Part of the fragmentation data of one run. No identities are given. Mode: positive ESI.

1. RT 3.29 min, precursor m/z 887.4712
155.0587	9
183.1296	14
211.1259	9
233.1133	9
252.1199	9
261.1107	10
337.2139	45
365.2100	56
366.2140	11
480.2780	60
481.2814	15
627.3504	11
772.4036	14
887.4706	100

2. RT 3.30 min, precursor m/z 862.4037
70.0317	16
120.0545	17
169.1123	37
197.1096	25
211.1263	13
229.1376	25
263.1249	100
264.1275	17
326.1606	77
326.1978	17
327.1635	13
372.1477	37
443.2224	21
471.2190	27

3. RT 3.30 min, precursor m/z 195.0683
70.0315	7
83.0296	7
109.0122	5
110.0435	29
123.0162	13
136.0507	4
138.0416	100
139.0442	4
151.0765	10
154.0502	4
178.1016	6
179.1083	3
195.0684	26

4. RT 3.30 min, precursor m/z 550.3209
70.0320	9
86.0655	6
183.1292	34
184.1325	4
211.1263	46
212.1296	6
229.1383	100
230.1413	11
306.2059	4
324.2175	10
326.1971	7
342.2290	6
439.2858	5

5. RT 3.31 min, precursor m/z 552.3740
70.0316	12
86.0656	7
183.1293	41
184.1323	6
211.1265	49
212.1297	7
229.1383	100
230.1415	15
306.2061	4
324.2176	9
342.2288	5
439.2856	3
552.3730	7

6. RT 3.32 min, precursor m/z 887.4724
183.1295	13
211.1267	10
233.1126	10
252.1199	10
261.1100	11
337.2140	44
344.1730	9
365.2100	55
366.2119	12
480.2778	58
481.2805	15
627.3514	12
772.4030	13
887.4707	100

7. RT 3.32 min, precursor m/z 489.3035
70.0316	36
86.0656	48
110.0433	17
116.0436	47
120.0544	78
129.0764	15
183.1294	100
184.1327	14
211.1264	42
217.1166	52
229.1373	20
231.0963	25
245.1140	37
342.2296	15

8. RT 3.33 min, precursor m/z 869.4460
199.0893	9
217.1161	34
227.0863	27
229.1022	6
245.1126	8
326.1603	7
344.1721	100
345.1752	18
379.1900	14
471.2205	6
498.2668	12
526.2623	9
588.3013	22
589.3047	8

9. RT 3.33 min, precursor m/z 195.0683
83.0287	7
98.0301	3
109.0114	5
110.0438	31
123.0169	20
124.0843	3
138.0417	100
139.0452	5
151.0773	5
154.0497	4
179.1093	4
195.0687	24

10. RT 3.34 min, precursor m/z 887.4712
183.1300	19
211.1267	16
217.1169	13
229.1388	31
261.1087	15
337.2138	47
365.2103	58
366.2128	13
383.2219	50
480.2773	64
481.2824	14
627.3502	23
772.4047	15
887.4697	100

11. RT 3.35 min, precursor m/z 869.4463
70.0316	12
183.1295	21
211.1260	23
217.1165	41
227.0867	30
229.1389	44
244.1140	16
245.1106	12
344.1725	100
345.1759	17
379.1908	15
498.2661	14
552.3753	15
588.3019	26

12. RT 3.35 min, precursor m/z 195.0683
70.0312	4
83.0289	8
98.0318	4
109.0118	7
110.0435	30
123.0163	17
138.0417	100
139.0458	4
154.0503	6
195.0683	28

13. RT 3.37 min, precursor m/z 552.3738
70.0316	14
86.0655	8
183.1291	44
184.1324	6
211.1265	49
212.1296	7
229.1384	100
230.1415	14
306.2066	4
324.2176	9
342.2292	4
552.3739	6

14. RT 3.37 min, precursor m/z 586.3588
70.0317	21
86.0656	18
120.0542	42
183.1290	100
184.1321	13
211.1263	69
212.1296	11
217.1164	63
229.1384	62
245.1129	69
246.1161	13
324.2176	10
342.2283	34
358.2035	28

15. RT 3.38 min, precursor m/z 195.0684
70.0320	4
83.0290	7
98.0302	4
109.0120	5
110.0434	27
123.0162	13
138.0417	100
154.0493	9
195.0682	26

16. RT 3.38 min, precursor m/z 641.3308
120.0543	10
127.0609	27
155.0588	55
183.1292	100
184.1324	12
211.1264	74
217.1162	12
229.1383	23
245.1710	18
284.1266	23
302.1381	13
342.2291	90
343.2323	18
399.1953	14

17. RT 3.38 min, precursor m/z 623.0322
183.1291	29
211.1267	17
229.1382	84
282.1681	24
331.9434	13
393.9629	25
413.9708	13
415.9656	12
455.9817	19
475.9888	23
477.9855	37
540.0039	100
558.0154	31
623.0316	78

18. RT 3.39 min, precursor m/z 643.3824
70.0316	11
127.0611	29
155.0588	55
183.1294	100
184.1324	13
211.1265	65
212.1293	10
217.1165	12
245.1711	17
284.1269	24
302.1381	12
342.2292	75
343.2327	19
399.1956	13

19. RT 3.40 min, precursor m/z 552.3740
70.0318	15
86.0658	11
110.0429	5
120.0546	7
136.0511	4
183.1291	44
184.1320	5
211.1265	46
212.1298	6
229.1382	100
230.1414	17
324.2170	8
342.2284	5
552.3724	6

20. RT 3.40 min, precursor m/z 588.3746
70.0317	23
86.0656	31
120.0543	38
183.1293	100
211.1265	78
217.1164	76
229.1380	14
231.1543	17
245.1133	97
246.1161	18
324.2179	16
342.2282	23
358.2029	42
471.2919	14

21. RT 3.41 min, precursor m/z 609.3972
70.0316	16
86.0653	8
110.0434	6
120.0540	10
129.0764	8
143.0941	9
171.0917	10
183.1294	32
211.1267	13
229.1384	100
230.1423	19
268.1519	33
269.1538	6
439.2864	7

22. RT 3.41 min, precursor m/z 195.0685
83.0292	10
109.0132	4
110.0434	30
123.0172	16
137.0465	3
138.0417	100
139.0452	6
154.0503	4
195.0682	25

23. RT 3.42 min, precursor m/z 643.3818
70.0315	11
120.0543	14
127.0607	33
155.0590	55
183.1293	100
184.1326	12
211.1266	65
217.1167	13
245.1709	15
284.1266	22
302.1385	14
342.2292	74
343.2321	18
399.1955	12

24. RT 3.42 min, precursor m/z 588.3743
70.0318	30
86.0652	27
120.0540	28
183.1293	86
211.1264	90
212.1301	12
217.1163	50
229.1383	18
245.1131	58
263.1251	100
264.1289	13
324.2171	19
358.2032	24
586.3606	12

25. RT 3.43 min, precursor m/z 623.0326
183.1293	7
229.1381	12
331.9430	13
351.9514	9
393.9632	25
413.9714	15
415.9660	13
455.9820	18
475.9898	23
477.9842	38
540.0037	100
541.0062	8
558.0145	30
623.0311	74

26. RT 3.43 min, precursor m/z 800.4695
183.1290	33
211.1271	23
229.1379	100
249.0829	40
263.1253	27
360.1829	80
361.1868	17
362.1740	72
439.2859	28
459.2313	20
544.3206	22
572.3165	41
573.3225	15
800.4673	25

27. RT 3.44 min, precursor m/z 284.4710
70.0315	13
110.0436	100
156.0543	55
162.0800	11
166.0396	8
169.0781	10
185.0841	11
207.1046	12
211.1012	57
212.1051	8
217.0910	8
228.1284	13
235.1039	36
253.1147	13

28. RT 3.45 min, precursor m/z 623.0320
229.1380	7
289.9317	8
331.9439	14
351.9514	10
393.9635	30
413.9701	16
415.9659	15
455.9812	22
475.9890	25
477.9851	41
540.0036	100
541.0067	9
558.0154	33
623.0315	77

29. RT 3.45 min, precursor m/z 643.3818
70.0315	26
86.0658	32
110.0432	18
120.0541	44
127.0603	32
129.0773	24
136.0513	22
155.0586	53
183.1294	100
211.1264	79
217.1158	20
229.1385	31
302.1369	20
342.2280	60

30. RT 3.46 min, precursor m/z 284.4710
70.0320	13
110.0435	100
111.0462	9
152.0486	7
156.0540	48
162.0805	10
169.0749	10
185.0830	8
207.1054	12
211.1009	60
228.1291	15
231.1082	8
235.1025	36
253.1153	12

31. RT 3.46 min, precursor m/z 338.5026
70.0310	25
84.0495	22
110.0435	100
120.0542	31
129.0763	40
130.0605	17
147.0900	31
217.1171	15
226.1098	10
226.1362	13
231.1099	15
244.1512	51
248.1338	9
266.1467	13

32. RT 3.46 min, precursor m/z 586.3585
70.0317	37
86.0651	29
110.0433	16
120.0544	29
129.0763	19
136.0520	15
183.1294	62
211.1259	73
217.1173	16
229.1383	45
245.1133	14
263.1247	100
264.1281	22
342.2301	10

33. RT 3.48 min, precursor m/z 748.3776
70.0317	8
86.0654	9
116.0437	6
136.0513	5
183.1292	7
211.1264	8
233.1125	100
234.1156	12
261.1093	44
262.1122	6
279.1213	10
372.1853	9
376.1788	23
469.2406	14

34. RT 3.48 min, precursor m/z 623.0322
289.9316	7
331.9442	13
351.9505	9
393.9637	21
413.9698	14
415.9658	14
455.9827	18
457.9790	6
475.9897	22
477.9861	34
540.0042	100
541.0069	9
558.0155	31
623.0315	72

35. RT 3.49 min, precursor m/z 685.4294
70.0315	17
120.0542	17
183.1293	85
211.1265	100
217.1167	42
229.1376	13
231.1545	27
245.1140	61
324.2177	34
342.1705	23
441.3022	47
442.3047	13
455.2606	21
685.4285	18

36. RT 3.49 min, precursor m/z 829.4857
70.0321	28
120.0540	35
183.1295	63
211.1264	100
217.1156	41
229.1376	45
242.0979	34
244.1151	26
245.1127	25
324.2173	42
361.1797	26
441.3013	69
599.3181	25
829.4844	29

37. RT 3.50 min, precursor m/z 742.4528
155.0588	50
183.1292	87
211.1265	100
231.1541	34
284.1270	28
302.1383	22
324.2180	38
399.1957	27
441.3019	72
442.3050	22
484.2885	24
512.2836	24
625.3704	24
742.4518	27

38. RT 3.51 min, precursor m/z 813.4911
183.1295	76
211.1261	100
217.1169	45
226.1021	50
231.1534	32
324.2180	42
345.1824	48
441.3014	94
442.3048	25
470.2360	29
555.3265	21
583.3224	33
696.4097	29
813.4899	47

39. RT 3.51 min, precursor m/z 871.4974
183.1290	68
211.1262	73
217.1178	24
229.1386	28
266.0999	25
324.2162	30
385.1811	33
403.1898	30
413.1750	26
441.3019	100
442.3059	28
641.3286	30
754.4142	19
871.4967	54

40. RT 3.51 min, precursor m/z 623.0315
289.9316	7
331.9444	12
351.9515	9
393.9639	21
413.9705	16
415.9662	15
455.9822	20
457.9792	7
475.9893	22
477.9858	36
540.0039	100
541.0066	8
558.0140	32
623.0317	79

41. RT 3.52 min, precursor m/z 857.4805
86.0655	30
183.1295	59
211.1265	100
217.1159	37
229.1388	37
231.1545	31
270.0959	24
324.2172	42
389.1747	36
417.1732	28
441.3021	98
514.2271	35
627.3148	37
857.4761	34

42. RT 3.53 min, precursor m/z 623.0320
289.9317	6
331.9435	12
351.9501	8
393.9637	25
413.9714	15
415.9663	14
455.9819	20
457.9787	8
475.9897	23
477.9850	36
540.0038	100
541.0067	8
558.0145	32
623.0315	73

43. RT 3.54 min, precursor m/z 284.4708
70.0324	14
110.0436	100
111.0465	8
156.0547	53
162.0791	11
166.0393	10
169.0768	15
185.0832	9
207.1051	15
211.1011	55
217.0910	8
228.1278	16
235.1031	26
253.1148	10

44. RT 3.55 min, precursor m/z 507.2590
70.0313	53
86.0651	36
110.0432	44
116.0441	100
120.0534	48
129.0769	82
136.0516	52
169.1123	32
175.0694	27
183.1291	32
217.1154	33
226.1380	78
227.0852	48
229.1398	36

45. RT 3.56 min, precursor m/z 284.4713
70.0315	15
110.0437	100
111.0468	8
115.0592	8
152.0472	8
156.0539	49
162.0805	9
169.0806	9
207.1052	13
211.1010	51
217.0902	9
228.1296	13
235.1026	27
253.1147	12

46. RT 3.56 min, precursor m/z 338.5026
70.0314	22
84.0494	19
110.0431	100
111.0462	10
120.0540	29
129.0765	35
130.0602	19
147.0884	34
156.0546	10
217.1151	14
231.1080	12
240.1121	12
244.1497	54
248.1351	9

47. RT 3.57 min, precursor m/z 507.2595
70.0314	42
84.0493	26
110.0430	40
116.0437	62
120.0544	33
129.0766	59
136.0511	32
175.0686	21
226.1392	39
227.0994	69
229.1386	32
231.1056	26
255.0984	100
283.0928	29

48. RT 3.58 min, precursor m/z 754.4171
70.0318	16
120.0545	12
183.1293	100
184.1320	16
211.1267	40
217.1168	14
229.1379	27
266.1001	45
342.2295	40
385.1804	49
386.1815	14
413.1755	42
510.2315	13
595.3219	13

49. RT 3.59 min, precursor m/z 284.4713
70.0317	15
110.0435	100
152.0473	9
156.0542	50
162.0809	8
166.0398	9
169.0778	8
185.0844	10
207.1057	17
211.1010	54
217.0913	10
228.1294	16
235.1026	47
253.1159	9

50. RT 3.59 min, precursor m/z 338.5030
70.0320	19
84.0492	17
110.0437	100
120.0542	28
129.0772	25
130.0603	13
147.0889	23
217.1154	15
226.1387	11
244.1507	43
245.1540	10
248.1340	14
266.1479	13
313.1747	13

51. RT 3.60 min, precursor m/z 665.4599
70.0318	26
86.0655	36
129.0766	16
183.1297	85
211.1267	100
229.1387	94
324.2172	36
326.1984	23
338.1977	18
342.2290	71
343.2319	18
439.2847	25
451.2845	17
665.4591	21

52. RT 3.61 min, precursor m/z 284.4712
70.0315	10
110.0438	100
112.0599	8
115.0604	7
156.0538	43
162.0810	11
166.0392	10
169.0788	9
185.0845	10
211.1013	50
217.0896	7
228.1284	14
235.1022	31
253.1120	8

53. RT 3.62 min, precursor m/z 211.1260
70.0311	35
83.0289	20
93.0144	28
95.0312	7
98.0318	9
110.0438	100
114.0643	8
138.1048	18
153.0417	9
154.0513	32
156.0528	14
162.0798	8
183.1286	12
211.1266	26

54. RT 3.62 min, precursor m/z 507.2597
70.0311	59
86.0657	41
110.0435	40
116.0437	100
120.0541	38
129.0767	84
136.0513	54
169.1113	27
175.0678	40
217.1156	30
226.1388	47
227.0880	53
231.1073	28
255.0976	46

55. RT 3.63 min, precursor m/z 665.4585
70.0310	23
86.0653	28
110.0438	16
120.0539	13
129.0771	34
136.0513	21
183.1295	100
211.1259	91
229.1375	37
245.1729	16
324.2186	20
342.2294	71
343.2325	18
665.4622	29

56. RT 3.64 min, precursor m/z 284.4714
70.0312	19
83.0286	9
110.0435	100
112.0603	11
152.0475	11
156.0539	51
162.0809	16
169.0778	11
185.0851	11
207.1066	13
211.1010	54
217.0911	8
228.1289	25
235.1033	38

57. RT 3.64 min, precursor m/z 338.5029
70.0315	20
84.0498	24
86.0647	8
110.0434	100
111.0457	12
120.0539	22
129.0766	28
130.0603	20
147.0898	24
217.1187	14
226.1103	13
231.1100	11
244.1499	50
266.1491	15

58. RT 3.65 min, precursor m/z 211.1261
70.0310	20
83.0282	22
86.0650	8
93.0147	13
95.0301	12
98.0309	17
110.0438	100
138.1043	20
152.0479	7
154.0498	15
156.0546	10
162.0805	12
183.1289	7
211.1277	16

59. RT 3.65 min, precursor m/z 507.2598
70.0315	53
84.0492	42
110.0435	53
116.0435	100
120.0542	34
129.0766	67
136.0513	45
175.0689	38
217.1163	31
226.1389	57
227.0852	38
229.1398	36
231.1073	32
245.1135	28

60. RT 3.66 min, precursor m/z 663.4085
70.0316	11
183.1292	19
197.1090	3
211.1268	4
229.1386	100
230.1420	15
239.1235	7
322.1653	28
323.1695	6
407.2591	4
435.2538	3
439.2848	3

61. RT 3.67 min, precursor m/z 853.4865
183.1291	100
211.1260	41
266.1001	38
324.2182	23
385.1796	69
386.1836	16
413.1754	79
414.1780	19
441.3021	40
510.2314	34
595.3218	46
596.3256	20
623.3182	48
624.3218	18

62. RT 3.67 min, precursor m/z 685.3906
86.0662	2
120.0537	2
129.0766	3
183.1285	3
211.1276	2
229.1380	7
322.1651	2
429.2418	4
461.2689	4
475.2487	3
572.3044	27
573.3073	8
574.3156	2
685.3906	100

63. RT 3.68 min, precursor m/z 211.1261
70.0322	22
83.0284	11
93.0151	15
95.0303	11
98.0312	25
110.0431	100
114.0628	11
138.1051	15
154.0513	33
156.0539	15
162.0788	8
167.0389	6
183.1276	6
211.1253	27

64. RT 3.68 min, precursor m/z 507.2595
70.0322	48
110.0435	65
116.0430	100
120.0539	74
129.0768	90
136.0518	49
169.1118	28
175.0692	49
217.1158	33
226.1375	77
229.1367	39
231.1048	43
235.1033	34
266.1452	32

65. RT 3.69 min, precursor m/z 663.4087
70.0313	12
86.0651	3
120.0538	3
183.1290	22
197.1094	3
211.1268	5
229.1380	100
230.1412	14
239.1243	7
322.1656	27
323.1681	7
407.2617	3
439.2882	3

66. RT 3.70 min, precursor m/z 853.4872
183.1291	100
211.1266	52
217.1165	21
229.1381	20
231.1549	18
266.1004	26
324.2181	31
385.1791	60
413.1764	73
414.1777	15
441.3009	47
510.2315	31
595.3223	32
623.3174	34

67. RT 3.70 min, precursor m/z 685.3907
70.0322	5
86.0651	5
120.0540	8
129.0766	8
136.0510	7
183.1291	9
211.1263	5
229.1394	9
244.1124	5
429.2373	6
475.2462	5
572.3044	24
573.3058	12
685.3896	100

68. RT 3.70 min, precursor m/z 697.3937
70.0317	13
86.0652	17
116.0433	10
120.0553	9
129.0766	9
183.1295	100
184.1329	15
211.1255	57
229.1367	19
326.1975	24
372.1834	17
441.2451	9
469.2402	27
470.2431	9

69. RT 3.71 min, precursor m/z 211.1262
70.0312	34
83.0289	27
86.0663	12
93.0155	20
98.0311	18
110.0440	100
111.0448	8
114.0627	10
125.0445	9
138.1036	23
154.0513	36
156.0564	9
183.1278	17
211.1245	19

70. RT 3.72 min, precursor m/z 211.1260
70.0314	47
81.0129	8
83.0292	26
86.0661	7
93.0149	19
98.0306	13
110.0433	100
138.1032	26
140.0241	6
154.0513	29
156.0547	9
167.0403	9
183.1293	7
211.1253	14

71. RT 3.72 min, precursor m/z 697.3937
70.0316	22
86.0665	29
110.0433	16
116.0425	13
120.0544	23
136.0498	13
155.0606	10
183.1295	100
211.1263	58
229.1382	28
326.1949	15
356.1489	12
372.1825	14
469.2374	25

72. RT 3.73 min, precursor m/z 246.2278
70.0307	14
88.0459	8
95.0562	5
97.0731	6
102.0620	5
107.0567	5
110.0437	18
120.0545	9
154.0497	12
180.1538	12
202.1979	6
228.2146	13
231.1081	8
246.2269	100

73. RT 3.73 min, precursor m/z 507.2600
70.0316	53
110.0431	47
116.0438	100
120.0536	29
129.0767	68
136.0515	35
169.1114	34
170.0390	31
175.0687	35
217.1183	25
226.1378	55
227.0852	45
231.1079	34
281.1369	21

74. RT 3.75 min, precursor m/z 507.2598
70.0313	63
86.0653	32
110.0443	63
116.0436	100
120.0546	52
129.0769	74
136.0510	49
169.1117	32
175.0698	36
217.1159	33
226.1376	68
227.0869	40
231.1072	32
245.1130	29

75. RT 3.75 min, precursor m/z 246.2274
70.0311	13
84.0489	14
93.0389	7
95.0554	8
98.9473	7
106.0567	17
110.0438	47
115.0259	7
120.0540	12
124.0589	10
155.0553	7
180.1516	9
228.2159	23
246.2275	100

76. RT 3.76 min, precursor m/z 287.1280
70.0318	18
83.0290	10
110.0437	100
111.0470	12
115.0602	7
142.0625	6
152.0485	8
156.0542	30
162.0811	10
169.0763	9
174.9940	70
211.1012	29
228.1305	7
235.1051	12

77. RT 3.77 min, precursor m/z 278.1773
91.0240	42
105.0414	52
117.0429	59
155.0626	36
178.0572	30
179.0647	32
191.0660	100
192.0716	27
203.0670	34
204.0744	35
205.0823	53
218.0916	69
233.1163	68
278.1769	30

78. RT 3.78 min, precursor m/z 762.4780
70.0317	11
86.0656	8
183.1288	47
184.1327	6
211.1258	13
229.1382	100
230.1421	14
324.1801	10
393.2443	8
421.2390	37
422.2416	10
439.2853	11
506.3271	7
534.3245	9

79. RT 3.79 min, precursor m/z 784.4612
86.0653	7
120.0554	10
129.0768	12
136.0518	9
155.0587	7
183.1298	8
189.0666	6
211.1272	10
229.1375	16
244.1159	10
263.1242	6
671.3759	18
672.3775	7
784.4617	100

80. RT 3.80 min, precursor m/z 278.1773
91.0239	47
105.0414	55
117.0429	61
155.0627	37
178.0572	31
179.0645	37
191.0659	100
192.0717	25
203.0670	37
204.0747	35
205.0827	52
218.0917	63
233.1160	59
278.1770	25

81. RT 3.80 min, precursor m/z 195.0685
83.0294	9
109.0118	5
110.0432	31
123.0161	14
138.0418	100
139.0452	4
154.0498	4
195.0685	29

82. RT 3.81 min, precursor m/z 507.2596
70.0319	38
86.0656	31
110.0435	63
116.0433	100
120.0533	42
129.0770	76
136.0500	41
169.1115	28
175.0692	40
226.1381	51
227.0847	35
231.1077	34
266.1497	25
504.2589	27

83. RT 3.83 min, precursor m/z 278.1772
91.0241	47
105.0415	54
117.0430	66
155.0626	37
178.0571	32
179.0645	36
191.0661	100
192.0714	28
203.0669	39
204.0743	34
205.0828	56
218.0913	64
233.1160	58
278.1766	24

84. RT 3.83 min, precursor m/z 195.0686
83.0288	7
98.0298	3
109.0122	6
110.0435	21
123.0166	14
130.0405	3
138.0416	100
139.0445	5
154.0502	4
195.0685	23

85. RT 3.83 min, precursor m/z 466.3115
158.0589	31
159.0954	22
199.1292	34
209.1143	43
211.1300	27
213.1465	26
227.1265	51
227.1618	22
319.2314	63
320.2336	25
337.2433	100
338.2476	46
412.2768	97
413.2797	46

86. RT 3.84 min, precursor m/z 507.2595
70.0316	49
84.0498	19
110.0441	54
116.0436	100
129.0774	75
130.0412	25
136.0510	44
169.1123	30
175.0683	30
217.1169	25
226.1388	61
227.0861	43
231.1064	31
504.2635	29

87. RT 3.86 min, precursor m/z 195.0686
70.0317	3
83.0287	7
98.0314	4
109.0119	5
110.0436	32
123.0160	18
138.0414	100
139.0460	4
154.0505	5
195.0682	32

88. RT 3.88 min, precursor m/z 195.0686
83.0292	9
98.0295	3
109.0121	6
110.0436	33
123.0165	17
138.0416	100
139.0443	4
154.0503	3
195.0682	23

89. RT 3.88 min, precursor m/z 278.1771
91.0237	44
105.0419	57
117.0428	83
129.0435	28
155.0638	41
178.0566	34
179.0658	31
191.0654	100
203.0671	37
204.0760	26
205.0818	62
218.0913	82
233.1158	85
278.1770	30

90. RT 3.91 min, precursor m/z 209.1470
82.0210	16
125.0814	100
126.0850	4
167.0966	10
209.1469	16

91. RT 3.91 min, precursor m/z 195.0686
83.0286	6
109.0114	3
110.0438	29
123.0160	14
138.0417	100
139.0458	3
195.0686	23

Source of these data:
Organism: Paenibacillus
Instrument: impact HD
Sample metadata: medium: Nutrient Broth; time: 48 h; treatment: coffee extract; material: bacterial culture extract
Data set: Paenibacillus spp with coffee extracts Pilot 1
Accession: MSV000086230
